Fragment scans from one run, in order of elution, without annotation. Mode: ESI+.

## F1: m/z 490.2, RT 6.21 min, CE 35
Peak m/z: 148.0 296.0 296.9 359.9 377.9 443.0 470.9
Height: 999 332 32 62 84 67 37

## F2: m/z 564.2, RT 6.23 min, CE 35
Peak m/z: 254.9 255.8 256.1 324.4 324.7 416.8
Height: 999 32 57 32 49 449

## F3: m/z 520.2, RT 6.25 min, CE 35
Peak m/z: 176.9 254.9 281.0 281.9 282.0 290.9 308.9 309.9 310.8 373.1 386.1 416.0 416.7 422.3 482.8 483.8 484.3 500.9 501.9 502.7 503.0 503.2
Height: 77 502 308 77 90 145 999 103 154 54 80 56 88 71 61 59 68 62 52 142 62 72

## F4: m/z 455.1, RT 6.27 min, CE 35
Peak m/z: 292.8 293.0 334.9 352.0 352.3 352.9 354.7 356.7 357.6 357.9 378.0 393.5 410.0 418.0 418.8 435.1 436.0 436.5 436.9 437.8 438.2 438.5
Height: 446 432 191 494 228 305 286 643 190 390 415 205 287 312 271 192 999 312 895 480 512 216

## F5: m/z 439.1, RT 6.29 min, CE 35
Peak m/z: 277.0 278.0
Height: 999 80

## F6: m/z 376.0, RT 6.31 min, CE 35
Peak m/z: 307.8 308.9
Height: 999 131

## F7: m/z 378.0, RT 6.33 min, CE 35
Peak m/z: 307.9 308.9
Height: 999 107

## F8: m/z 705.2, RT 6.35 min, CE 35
Peak m/z: 543.0 544.0 544.9 545.1
Height: 999 208 40 64

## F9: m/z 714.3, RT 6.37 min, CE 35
Peak m/z: 358.1 490.1 491.1 582.1 696.2 697.2
Height: 73 999 165 50 253 97

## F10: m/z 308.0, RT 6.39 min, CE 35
Peak m/z: 174.9 176.9 179.9 201.9 202.9 207.9 209.0 216.0 222.9 223.1 244.0 245.0 245.8 265.8 266.8 279.9 280.9
Height: 112 128 52 356 30 67 143 45 37 41 941 304 43 713 57 999 97

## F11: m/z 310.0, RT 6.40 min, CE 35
Peak m/z: 174.8 176.9 201.9 202.9 203.9 208.0 209.0 210.0 211.0 244.0 245.0 245.9 246.9 266.9 267.9 268.9 280.9 281.9 282.9 290.8 291.7 292.0
Height: 78 109 190 47 236 54 86 57 50 332 247 744 223 123 689 74 144 999 118 50 81 103

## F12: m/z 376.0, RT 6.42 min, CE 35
Peak m/z: 307.9 308.9 357.8
Height: 999 134 36

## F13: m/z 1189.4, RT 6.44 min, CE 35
Peak m/z: 527.8 659.8 660.0 674.0 689.9 821.8 822.0 822.3 836.0 881.0 911.0 911.2 968.1 969.1 1025.0 1039.0 1039.2 1042.9 1043.1 1057.0 1171.1 1171.5
Height: 196 94 107 84 162 219 288 219 220 84 140 99 999 119 119 80 78 125 147 238 155 76

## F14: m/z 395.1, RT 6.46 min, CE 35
Peak m/z: 198.1 204.9 230.9 242.9 260.6 260.8 274.8 288.5 290.0 290.6 290.8 293.0 297.0 303.5 304.7 305.0 327.2 334.9 335.1 348.6 376.9 377.9
Height: 277 908 305 208 397 442 230 208 255 318 221 498 256 241 427 267 226 289 289 283 999 545

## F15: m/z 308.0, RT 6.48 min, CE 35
Peak m/z: 146.9 174.9 180.0 201.8 202.9 208.0 209.0 216.0 222.9 237.9 244.0 245.0 245.7 246.0 265.9 266.8 279.9 280.9 289.0 290.0 291.0
Height: 43 129 42 357 34 82 127 54 34 72 987 276 38 35 596 77 999 96 36 46 36

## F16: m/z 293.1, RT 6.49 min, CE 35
Peak m/z: 114.9 132.0 194.9 195.2 204.9 207.1 225.9 226.1 226.8 236.9 244.8 247.6 249.0 250.8 251.8 270.7 273.7 274.1 275.0 275.9 276.1 277.1
Height: 552 486 999 494 285 252 651 310 324 261 271 296 954 354 283 277 291 882 598 569 507 282

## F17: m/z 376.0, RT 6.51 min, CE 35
Peak m/z: 307.9 308.9
Height: 999 116

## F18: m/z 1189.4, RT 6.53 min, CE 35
Peak m/z: 365.7 366.0 527.6 527.9 659.9 690.1 749.0 806.0 822.0 835.9 911.0 968.1 968.9 969.1 1025.1 1027.3 1039.1 1042.8 1043.0 1057.1 1171.0 1171.2
Height: 92 131 132 237 144 291 150 94 320 289 218 999 122 126 110 102 168 175 176 409 163 186

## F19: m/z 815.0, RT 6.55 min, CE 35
Peak m/z: 241.9 243.9 343.8 345.7 345.9 437.8 438.8 439.0 439.8 440.8 441.7 441.9 455.5 457.5 531.9 533.9 534.1 543.1 560.8 561.1 619.0 619.2
Height: 78 73 168 116 141 797 163 129 999 126 206 216 118 95 159 94 103 73 149 125 95 88

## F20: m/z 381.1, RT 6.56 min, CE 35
Peak m/z: 200.8 218.9 259.2 311.9 312.8 313.8 314.0
Height: 109 65 31 999 98 98 52

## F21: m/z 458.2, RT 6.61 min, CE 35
Peak m/z: 155.9 202.9 203.1 204.1 218.1 277.7 287.4 295.5 296.4 307.4 309.0 325.5 363.0 375.4 376.0 384.7 393.5 424.5 439.7 442.0 442.2 449.7
Height: 699 347 383 242 313 318 619 420 233 343 337 305 695 315 351 228 255 249 999 269 545 434

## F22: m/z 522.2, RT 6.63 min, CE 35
Peak m/z: 162.9 258.8 271.0 288.8 306.8 324.8 342.7 486.7 504.2 504.6
Height: 48 34 44 153 67 999 685 230 74 95

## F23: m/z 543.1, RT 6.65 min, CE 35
Peak m/z: 362.9 369.9 381.0 382.0
Height: 215 33 999 110

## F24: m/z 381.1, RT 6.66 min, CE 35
Peak m/z: 188.8 200.7 200.9 218.9 247.9 248.0 250.1 293.7 302.7 311.1 311.8 312.9 313.8 314.0 314.3
Height: 40 95 260 301 41 41 31 36 38 41 999 257 129 176 45

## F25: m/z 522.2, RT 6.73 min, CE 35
Peak m/z: 162.9 270.8 271.0 288.8 306.6 306.9 324.8 342.7 486.6 486.8 504.6
Height: 37 37 34 128 47 35 751 999 227 187 139

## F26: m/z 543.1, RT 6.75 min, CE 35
Peak m/z: 363.0 369.9 370.5 371.0 380.9 381.9
Height: 147 30 50 39 999 117

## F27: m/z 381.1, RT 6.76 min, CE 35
Peak m/z: 126.1 200.9 203.9 218.9 311.9 312.7 313.0 313.9 344.9 349.8 362.8 363.0 363.2
Height: 36 302 189 305 999 49 170 223 37 31 36 47 36

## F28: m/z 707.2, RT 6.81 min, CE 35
Peak m/z: 365.0 533.5 533.9 534.1 534.5 534.9 543.0
Height: 999 43 48 51 130 38 36

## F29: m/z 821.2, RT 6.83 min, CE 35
Peak m/z: 298.9 316.9 441.9 479.0 480.0
Height: 50 103 52 999 113

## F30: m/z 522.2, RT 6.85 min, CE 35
Peak m/z: 178.8 179.0 306.9 324.8 342.7 349.5 350.0 439.9 486.4 486.7 502.7 504.5
Height: 45 50 32 338 999 33 31 34 68 77 38 136

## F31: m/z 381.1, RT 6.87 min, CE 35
Peak m/z: 200.9 203.9 218.8 267.2 290.0 290.4 311.9 312.8 313.1 313.9 340.2 362.8 372.1
Height: 105 47 61 36 44 41 999 105 81 140 34 39 34

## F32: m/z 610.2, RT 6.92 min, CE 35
Peak m/z: 195.0 224.1 236.1 284.8 365.1 366.1 368.1 369.1 397.1 398.1 399.1 436.1 437.0 448.1 449.1 450.0 450.3 460.6 577.2 578.3 591.1 592.7
Height: 175 36 92 49 146 56 108 43 973 250 38 169 47 999 254 33 43 68 241 110 34 281

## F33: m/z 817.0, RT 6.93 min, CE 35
Peak m/z: 242.0 341.8 343.8 345.8 347.8 437.9 438.9 439.8 440.9 441.8 443.8 455.5 456.8 457.3 457.6 459.6 531.8 532.8 533.5 533.9 535.9 619.1
Height: 76 30 99 170 75 375 72 999 177 441 42 33 32 39 47 35 60 41 38 95 61 82

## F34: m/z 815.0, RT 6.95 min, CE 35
Peak m/z: 241.9 343.9 345.9 348.0 437.9 438.6 438.9 439.8 440.8 441.1 441.9 455.2 455.5 455.7 457.3 457.6 531.9 533.9 535.9 616.9 617.1 619.0
Height: 95 162 170 46 961 45 157 999 85 68 221 53 45 53 71 59 116 131 41 46 39 58

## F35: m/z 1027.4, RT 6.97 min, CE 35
Peak m/z: 365.9 497.8 527.8 643.9 659.5 659.9 660.2 674.0 718.9 748.9 749.2 806.0 811.9 862.8 863.1 865.0 877.2 881.0 894.8 895.2 1008.8 1009.1
Height: 185 120 134 131 134 347 271 273 201 137 129 999 159 192 119 142 129 608 257 212 360 532

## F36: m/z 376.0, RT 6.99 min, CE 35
Peak m/z: 307.9 308.9
Height: 999 150

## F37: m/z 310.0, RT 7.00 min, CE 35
Peak m/z: 175.0 176.9 181.0 201.9 203.0 203.9 208.0 209.0 210.0 211.0 243.9 245.0 246.0 247.0 266.8 267.8 268.9 281.0 281.9 282.9 292.0 301.0
Height: 41 64 45 109 56 225 59 93 80 70 319 195 677 181 52 533 71 164 999 118 37 41

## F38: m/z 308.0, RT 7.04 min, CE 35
Peak m/z: 143.0 174.9 179.9 201.8 208.0 209.0 212.9 215.9 222.9 223.1 237.9 243.9 244.9 262.9 265.8 266.8 277.0 280.0 281.0 288.9 289.1
Height: 43 114 44 296 86 160 31 41 54 56 43 847 295 33 620 74 30 999 105 42 33

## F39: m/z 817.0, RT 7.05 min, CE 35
Peak m/z: 241.9 242.1 244.0 343.9 345.9 347.9 437.9 438.8 439.9 440.9 441.9 443.9 455.5 456.9 457.3 457.6 459.5 531.8 532.0 533.9 535.9 619.0
Height: 62 50 40 93 236 65 404 90 999 159 440 58 36 35 59 56 36 55 42 154 43 67

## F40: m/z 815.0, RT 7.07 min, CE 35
Peak m/z: 242.0 244.0 341.7 343.9 345.8 437.8 438.8 439.8 440.8 441.9 455.3 455.9 457.2 457.5 531.9 533.6 533.9 617.1 619.0 772.0
Height: 70 73 36 169 217 561 116 999 92 197 62 35 35 103 68 53 104 42 83 39

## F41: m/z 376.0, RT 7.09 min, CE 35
Peak m/z: 307.9 308.9
Height: 999 121

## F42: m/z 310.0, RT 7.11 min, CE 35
Peak m/z: 174.9 176.9 201.9 202.9 203.9 208.0 209.0 210.9 214.0 244.0 245.0 246.0 246.9 266.9 267.9 268.7 268.9 281.0 281.9 282.9 291.7 292.0
Height: 63 90 117 50 214 62 76 57 88 280 175 543 134 72 545 59 57 181 999 116 54 55

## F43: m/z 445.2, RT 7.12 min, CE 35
Peak m/z: 245.0 246.0 314.0
Height: 999 97 34

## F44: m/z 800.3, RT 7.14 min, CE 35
Peak m/z: 338.8 339.0 456.7 456.9 460.7 470.8 488.1 488.6 500.5 518.5 518.8 576.6 584.3 588.6 620.2 620.6 649.5 650.5 651.0 701.6 701.9 750.2
Height: 376 216 158 164 159 193 254 616 200 954 999 158 190 424 165 312 163 762 184 335 709 161

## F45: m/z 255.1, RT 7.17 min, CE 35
Peak m/z: 123.0 124.0
Height: 999 61

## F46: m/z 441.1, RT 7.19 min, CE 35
Peak m/z: 311.9 312.9
Height: 999 95

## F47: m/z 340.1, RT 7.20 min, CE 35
Peak m/z: 156.9 170.9 174.8 175.8 176.9 178.0 188.9 189.9 241.4 242.0 251.1 286.9 304.0 304.7 322.0 322.9
Height: 65 79 574 40 40 34 384 33 58 55 39 158 37 170 999 119

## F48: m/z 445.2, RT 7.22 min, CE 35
Peak m/z: 245.1 246.0 314.0
Height: 999 112 53

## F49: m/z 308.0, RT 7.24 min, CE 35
Peak m/z: 174.9 176.9 180.0 201.8 202.0 202.9 207.9 209.0 216.0 218.9 220.0 223.0 237.8 244.0 245.0 246.0 265.9 266.9 279.9 280.9 288.9 289.9
Height: 128 57 50 296 308 49 70 134 42 32 42 33 56 885 271 43 708 87 999 114 70 37

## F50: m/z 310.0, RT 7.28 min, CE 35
Peak m/z: 162.7 162.9 174.9 176.9 201.8 203.8 209.0 209.8 210.0 214.0 222.0 243.9 245.0 245.9 246.9 266.9 267.8 268.9 280.8 281.0 282.0 282.9
Height: 70 90 57 155 124 229 111 57 74 224 59 314 242 767 226 66 584 61 88 88 999 115

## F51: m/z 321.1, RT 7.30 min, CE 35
Peak m/z: 159.0 175.9 188.7 190.9 193.0 201.0 201.2 221.8 231.8 232.1 232.4 233.1 234.0 278.9 279.8 283.9 285.1 302.0 302.7 303.0 304.0 304.3
Height: 463 191 200 244 636 274 205 203 156 406 369 408 175 225 999 164 223 631 225 302 325 175

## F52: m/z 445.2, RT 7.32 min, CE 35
Peak m/z: 132.0 245.0 246.0 314.0 357.9 428.8
Height: 30 999 111 60 32 34

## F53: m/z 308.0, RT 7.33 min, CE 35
Peak m/z: 175.0 177.0 178.9 179.9 180.0 201.9 204.9 208.0 209.0 215.9 220.0 220.4 222.9 238.0 243.9 245.0 245.9 265.9 266.8 280.0 281.0 288.9
Height: 148 47 41 36 35 454 32 105 143 50 46 32 32 36 999 303 43 666 68 994 155 38

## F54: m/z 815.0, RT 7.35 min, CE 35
Peak m/z: 241.9 343.9 345.9 437.9 438.9 439.9 440.8 441.8 455.6 457.1 457.6 531.9 533.9 616.9 619.0
Height: 80 182 194 788 127 999 72 185 46 39 56 112 125 35 68

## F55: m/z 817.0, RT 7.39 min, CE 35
Peak m/z: 242.0 244.0 343.9 345.9 346.9 347.9 438.0 438.8 439.0 439.9 440.9 441.9 442.9 443.8 457.4 459.6 531.9 533.8 534.0 535.9 619.0 621.0
Height: 79 32 90 139 43 53 419 59 76 999 150 448 44 39 57 33 36 144 151 44 55 33

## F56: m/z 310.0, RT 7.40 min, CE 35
Peak m/z: 174.9 176.9 201.8 203.8 208.0 209.0 210.0 210.9 212.9 214.0 244.0 245.0 246.0 247.0 262.8 266.9 267.9 269.0 281.0 281.9 282.9 300.0
Height: 39 97 121 225 63 72 51 38 80 125 208 142 507 187 50 83 631 71 128 999 100 47

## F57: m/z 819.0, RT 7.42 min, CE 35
Peak m/z: 242.0 243.9 343.9 345.8 347.8 437.9 438.9 439.9 440.8 441.9 442.9 443.9 457.1 457.5 459.3 533.9 535.8 536.9 537.9 619.0 621.0 722.8
Height: 81 64 100 211 168 175 51 999 193 832 151 174 42 79 48 170 119 34 34 68 67 38

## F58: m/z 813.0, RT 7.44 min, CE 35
Peak m/z: 242.0 343.9 345.9 437.9 438.9 439.9 531.9 533.9 618.9 619.1 679.7 680.6 681.2 681.7 723.3 736.7 737.2 737.8 788.7 789.3 793.6 802.7
Height: 80 140 118 999 88 698 128 65 58 58 68 285 112 80 67 225 740 269 218 80 76 338

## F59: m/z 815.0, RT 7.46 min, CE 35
Peak m/z: 242.0 244.0 341.8 343.9 345.9 347.8 437.9 438.8 439.8 440.9 441.9 455.5 457.6 532.0 533.7 533.9 535.7 617.0 618.9 619.2
Height: 105 47 32 132 165 44 647 118 999 98 190 49 73 100 75 99 34 44 44 33

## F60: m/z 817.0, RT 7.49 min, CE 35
Peak m/z: 242.0 243.9 343.9 345.9 347.9 437.9 438.9 439.9 440.9 441.9 442.9 443.7 443.9 455.5 457.4 457.6 531.9 533.8 534.8 535.7 536.1 619.0
Height: 68 60 84 195 73 275 80 999 171 503 70 40 54 35 63 57 63 133 36 70 55 50

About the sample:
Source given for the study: Lotus japonicus
Acquired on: LTQ-FT (Thermo Fisher Scientific)
Sample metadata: organism: Lotus japonicus; tissue: leaf; ecotype: B-129
Dataset: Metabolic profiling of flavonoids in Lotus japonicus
